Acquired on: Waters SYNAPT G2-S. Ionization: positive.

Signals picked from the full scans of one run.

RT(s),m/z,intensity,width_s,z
101,116.107,6.2e3,7,1
101,210.185,5.4e3,9,1
102,114.066,7.4e4,24,-
103,184.064,8.0e3,24,-
104,104.107,2.8e3,22,-
106,149.107,1.2e5,6,1
109,137.046,4.9e3,18,-
110,298.200,2.5e3,6,1
111,316.211,1.0e4,13,1
111,366.154,7.0e3,47,1
111,126.066,3.0e3,18,-
111,167.118,2.7e3,7,-
112,166.072,5.0e4,10,1
112,190.050,1.1e4,18,1
112,436.159,4.6e3,41,-
112,144.044,3.7e3,22,1
112,149.046,3.6e3,10,-
112,226.038,3.1e3,16,-
112,447.091,2.5e3,19,1
113,131.049,4.5e3,8,1
113,103.054,3.6e3,9,1
113,148.075,2.7e3,7,-
115,279.133,3.1e3,27,-
115,271.060,2.5e3,20,-
116,121.065,5.4e3,6,-
118,135.092,3.5e3,6,-
118,179.118,3.0e3,8,1
118,115.086,2.4e3,7,-
120,146.117,4.3e3,6,-
121,130.123,4.2e4,5,1
121,112.112,9.8e3,5,1
121,183.113,5.5e3,8,1
121,128.107,4.1e3,5,-
121,179.081,3.1e3,14,-
122,174.149,4.8e3,7,1
123,112.050,5.5e3,38,1
123,166.086,3.5e3,5,-
123,230.138,3.0e3,16,-
126,159.051,4.2e3,20,-
126,317.095,3.4e3,19,-
128,165.102,4.4e4,6,1
128,297.144,3.5e3,25,1
131,270.169,3.3e3,7,1
134,118.065,7.1e3,8,1
134,377.145,3.7e3,35,1
134,334.121,2.8e3,18,-
134,176.077,2.4e3,20,-
135,105.033,5.3e3,7,1
135,180.065,2.8e3,7,-
139,130.065,6.7e3,9,1
142,200.128,2.9e3,6,1
148,170.081,4.9e3,14,1
150,446.052,7.4e3,18,-
153,160.133,5.8e3,15,-
153,444.055,5.2e3,18,-
153,340.046,4.6e3,19,-
154,138.055,1.7e4,15,1
154,150.091,6.0e3,16,-
154,338.049,5.9e3,18,-
154,448.049,4.2e3,19,1
154,501.052,3.7e3,19,1
154,336.052,2.9e3,19,-
154,713.063,2.7e3,15,1
154,607.058,2.6e3,17,-
154,606.059,2.6e3,16,-
156,499.055,4.7e3,19,-
156,497.057,3.4e3,19,-
156,472.553,2.4e3,14,-
156,391.052,2.4e3,18,-
160,366.153,1.8e4,7,1
160,178.053,3.9e3,4,-
160,190.122,2.7e3,7,-
161,316.211,1.4e4,14,1
161,297.144,7.3e3,6,1
161,126.066,6.6e3,6,-
161,150.077,4.9e3,11,1
161,245.113,4.9e3,13,1
161,255.133,2.3e3,6,-
162,279.133,1.7e4,7,1
162,175.123,1.2e4,6,1
162,237.123,1.1e4,7,1
162,251.139,7.4e3,8,1
162,192.102,6.0e3,7,1
162,219.112,5.0e3,8,1
162,299.160,4.7e3,6,-
162,191.117,4.5e3,7,1
162,148.112,4.3e3,8,1
162,134.096,4.1e3,7,1
162,126.055,4.0e3,18,1
162,266.139,2.7e3,29,-
163,319.126,6.9e3,6,1
163,137.046,6.0e3,11,-
163,152.056,3.3e3,18,-
165,130.123,4.8e3,16,1
166,124.039,9.7e3,11,1
168,243.101,1.0e4,8,1
168,383.112,6.1e3,8,1
168,123.044,2.4e3,11,-
169,436.159,9.0e3,8,1
170,263.139,1.1e4,20,1
170,519.111,4.9e3,7,1
170,116.070,4.5e3,28,-
170,182.117,2.7e3,21,-
171,124.076,5.3e3,17,1
172,374.253,5.3e3,14,1
175,177.102,5.5e3,19,-
175,301.212,5.2e3,6,1
175,232.154,5.1e3,23,-
177,268.117,2.7e3,16,1
180,149.107,5.3e3,17,-
180,447.091,4.0e3,9,1
180,271.059,3.0e3,10,-
181,332.331,1.8e4,45,1
182,372.237,3.1e3,25,1
183,178.050,4.9e3,12,1
183,181.086,2.5e3,7,-
184,206.044,6.9e4,11,1
184,160.039,1.2e4,11,1
184,201.065,5.0e3,12,1
185,188.034,1.2e4,11,1
185,132.044,3.2e3,12,-
187,162.055,2.6e3,8,1
188,304.299,4.2e3,45,1
189,285.144,2.6e3,8,-
190,280.165,9.3e3,7,1
191,257.080,4.4e3,10,1
192,158.118,6.7e5,16,1
194,180.100,3.8e3,16,-
196,315.227,5.5e3,12,1
198,120.081,7.4e3,9,1
200,503.117,5.9e3,6,1
200,157.076,3.5e3,6,-
200,166.085,3.3e3,9,-
200,263.102,2.7e3,6,-
200,203.081,2.5e3,7,1
200,130.065,2.3e3,6,1
201,238.093,3.3e3,7,-
202,301.212,7.5e3,7,1
202,188.070,3.7e3,9,-
203,287.196,1.2e4,5,1
204,285.075,8.5e3,6,1
204,461.106,6.7e3,6,1
205,431.096,3.1e4,6,1
205,255.065,2.2e4,6,1
206,202.118,4.8e3,19,-
206,452.154,3.0e3,9,1
206,119.089,2.5e3,21,-
207,220.118,1.0e4,8,1
207,202.107,4.7e3,8,-
207,279.133,4.2e3,10,1
207,172.097,3.4e3,8,1
207,126.091,3.2e3,7,-
207,241.085,3.2e3,8,1
207,184.097,3.1e3,8,1
207,165.054,2.9e3,7,-
208,330.059,2.0e4,8,1
208,257.080,9.0e3,7,1
208,112.076,3.7e3,7,-
208,210.042,2.7e3,8,-
209,271.060,7.3e3,7,1
209,282.119,6.5e3,9,1
209,150.077,6.5e3,9,1
209,378.084,3.8e3,7,-
209,350.123,3.1e3,7,1
209,171.076,3.0e3,7,-
210,240.159,7.8e3,7,1
210,181.134,2.8e3,7,-
212,116.107,4.1e3,6,-
213,340.102,8.7e4,6,1
213,164.071,3.8e4,6,1
213,132.102,8.0e3,8,-
213,150.055,2.4e3,9,-
213,146.060,2.4e3,21,-
214,165.102,2.5e4,7,-
214,493.279,4.7e3,8,1
215,110.060,2.9e3,13,-
216,240.109,3.5e3,16,1
216,152.057,2.5e3,19,-
217,127.039,1.4e4,13,1
218,126.022,2.1e4,33,1
218,226.144,1.3e4,13,1
218,303.070,4.2e3,9,1
218,108.011,2.9e3,37,-
218,239.139,2.4e3,15,1
219,501.064,1.1e4,8,1
219,626.078,9.8e3,8,1
219,251.036,9.7e3,11,1
219,376.050,9.5e3,11,1
219,751.092,6.9e3,8,1
219,109.101,2.4e3,11,-
220,144.102,1.1e6,15,1
220,179.118,1.8e4,4,1
220,287.196,1.7e4,10,1
220,151.086,2.5e3,4,-
220,180.138,2.5e3,14,-
221,118.086,3.9e4,21,-
224,104.107,3.5e4,4,1
226,195.113,5.0e4,5,1
226,116.107,4.1e3,4,-
226,165.102,2.5e3,5,-
229,126.091,1.3e4,5,1
230,176.165,1.9e4,4,1
233,209.128,3.6e3,4,-
234,304.300,3.7e3,28,-
234,179.005,2.4e3,8,1
235,137.071,1.7e5,4,1
235,332.331,1.4e4,28,-
237,140.071,4.2e4,7,1
238,211.108,6.1e3,5,1
239,360.362,3.7e3,29,-
241,132.102,3.0e4,5,1
241,158.117,4.5e3,21,1
242,142.123,1.4e4,7,1
242,254.161,4.5e3,5,1
244,333.334,3.3e3,29,-
246,260.149,3.0e3,5,1
248,138.055,3.4e5,13,1
249,229.155,1.9e4,7,1
250,160.097,6.6e3,13,1
250,230.186,4.9e3,4,1
251,204.123,2.7e3,5,1
252,109.076,7.5e3,4,1
252,176.011,4.9e3,5,-
252,126.103,3.6e3,4,-
252,132.021,2.9e3,5,-
253,364.903,8.5e3,5,1
254,225.970,4.0e3,5,-
255,201.934,2.5e4,9,1
255,756.810,4.6e3,5,1
256,497.861,3.6e3,14,1
256,267.110,3.3e3,8,1
256,301.908,3.2e3,12,-
256,399.885,3.1e3,15,-
257,692.819,4.1e3,18,-
257,791.792,2.5e3,18,1
261,122.071,5.3e3,5,-
261,144.048,3.9e3,5,-
264,136.940,1.7e5,16,1
265,728.797,4.8e3,12,-
267,528.846,3.8e5,12,1
267,626.823,3.2e5,12,1
267,332.893,3.1e5,12,1
267,234.917,1.9e5,14,1
267,430.870,1.0e5,12,1
267,822.777,6.3e4,12,1
267,724.800,3.6e4,12,1
267,630.820,2.5e4,12,1
267,532.843,2.0e4,12,-
267,826.774,9.6e3,12,1
267,336.890,5.8e3,13,-
268,434.866,3.8e3,13,1
270,691.816,3.4e4,18,-
270,693.815,1.8e4,18,1
270,593.840,1.8e4,18,1
270,299.910,1.5e4,5,-
270,397.887,1.2e4,4,-
270,495.863,1.2e4,18,1
270,789.794,4.4e3,5,-
271,756.811,7.3e3,4,-
271,758.807,4.1e3,4,-
271,560.856,4.0e3,4,-
271,658.833,3.4e3,4,-
271,821.804,2.7e3,3,-
272,201.933,4.6e4,8,1
272,462.880,3.1e3,4,1
272,205.998,2.9e3,7,-
272,625.850,2.7e3,6,-
273,364.903,3.0e4,8,1
273,527.873,6.4e3,7,1
275,690.842,5.0e3,7,1
278,204.123,1.4e4,8,1
278,199.108,2.6e3,5,1
279,539.020,2.5e3,11,1
280,108.011,2.5e3,16,-
281,126.022,1.4e4,14,1
281,229.154,4.7e3,9,1
281,414.005,3.0e3,12,-
282,174.124,5.9e4,9,1
282,332.330,7.4e3,19,1
282,248.149,3.4e3,8,1
282,204.134,2.6e3,5,-
284,230.124,8.0e3,5,-
284,188.103,3.5e3,5,1
288,185.959,3.9e3,4,-
289,316.982,4.5e3,7,1
289,233.050,4.0e3,6,-
289,202.969,3.6e3,7,-
289,349.965,2.3e3,6,-
290,174.050,9.2e3,6,1
290,338.056,6.9e3,5,1
290,530.980,4.9e3,17,-
290,584.064,4.1e3,5,1
290,595.973,2.9e3,6,-
290,694.984,2.5e3,5,-
291,169.986,4.2e4,7,1
291,562.990,4.8e3,7,1
291,398.985,4.5e3,8,-
291,480.987,3.3e3,7,-
291,384.066,2.4e3,5,-
292,579.999,6.8e4,6,1
292,333.991,4.9e4,7,1
292,497.997,3.0e4,6,1
292,826.008,2.9e4,6,1
292,662.002,2.6e4,6,1
292,744.005,2.4e4,6,1
292,251.989,1.8e4,7,1
292,644.993,1.1e4,7,1
292,415.994,1.0e4,6,1
292,834.513,4.6e3,6,1
292,726.996,4.6e3,7,1
292,808.999,4.6e3,7,1
293,428.188,3.0e3,6,1
294,515.006,3.1e5,9,1
294,268.998,2.8e5,10,1
294,433.003,2.4e5,9,1
294,186.995,2.1e5,11,1
294,104.992,1.6e5,11,1
294,679.012,1.5e5,8,1
294,351.001,2.8e4,9,1
294,450.170,3.2e3,6,1
295,843.018,1.8e5,8,1
295,761.015,1.4e5,8,1
295,597.009,1.2e5,9,1
295,802.016,6.5e3,8,1
295,843.519,5.2e3,8,1
295,802.517,2.9e3,6,2
299,784.976,3.0e3,7,1
299,694.986,2.8e3,11,1
299,612.983,2.6e3,16,1
300,284.972,5.4e3,11,-
300,192.024,3.5e3,5,-
300,776.989,3.0e3,15,1
300,702.973,2.6e3,9,1
301,448.977,4.1e3,17,-
301,180.990,2.5e3,5,-
304,233.051,3.2e3,12,-
304,321.115,2.9e3,6,-
304,219.035,2.5e3,11,-
306,277.089,7.3e3,8,1
307,293.063,2.4e3,6,-
308,325.052,7.8e3,6,1
308,347.034,6.4e3,7,1
308,363.008,4.1e3,6,1
308,149.021,2.7e3,5,-
309,127.039,9.2e3,6,1
309,360.068,3.0e3,11,1
312,165.063,6.3e3,22,1
314,285.155,2.5e3,7,1
316,311.160,1.4e4,6,1
316,270.181,3.7e3,7,1
317,240.123,5.0e3,6,1
317,255.134,2.4e3,8,-
318,271.140,1.8e4,9,1
319,211.069,7.3e3,6,1
319,130.050,2.5e3,6,1
321,245.161,6.3e3,10,1
325,143.082,1.4e5,11,1
325,198.087,4.4e3,6,1
325,101.071,2.4e3,11,-
329,229.155,1.1e4,35,1
329,160.108,6.6e3,14,1
329,241.155,6.2e3,31,1
330,281.149,3.2e3,6,1
331,207.113,1.7e4,16,1
331,360.068,3.4e3,6,1
331,376.042,2.6e3,6,1
332,338.087,4.5e4,5,1
332,162.055,1.6e4,6,1
332,184.037,2.4e3,6,1
333,223.108,3.5e3,11,1
334,152.057,3.1e3,8,-
337,271.140,1.9e4,8,1
349,168.052,2.8e3,15,1
350,103.039,1.2e4,22,-
350,102.091,3.4e3,25,-
351,162.112,2.3e5,22,1
352,132.077,5.6e4,18,1
352,152.057,3.2e3,6,1
358,124.087,4.8e3,15,1
361,241.154,3.9e3,36,-
363,144.102,3.6e3,8,1
363,190.119,2.5e3,8,1
367,128.082,2.6e3,13,1
368,146.092,3.6e4,14,1
368,344.206,6.5e3,6,1
369,297.144,6.8e5,7,1
369,192.102,1.1e4,8,1
369,253.154,4.1e3,9,1
369,255.134,3.8e3,8,1
369,210.112,2.9e3,9,-
369,129.066,2.6e3,16,1
373,381.078,2.0e4,20,1
373,127.039,7.6e3,8,1
373,145.050,6.3e3,10,1
373,163.060,3.5e3,10,-
374,365.105,3.2e4,20,1
374,176.103,6.7e3,7,1
375,270.064,4.6e3,7,1
375,316.211,2.9e3,7,1
377,229.155,8.8e4,6,1
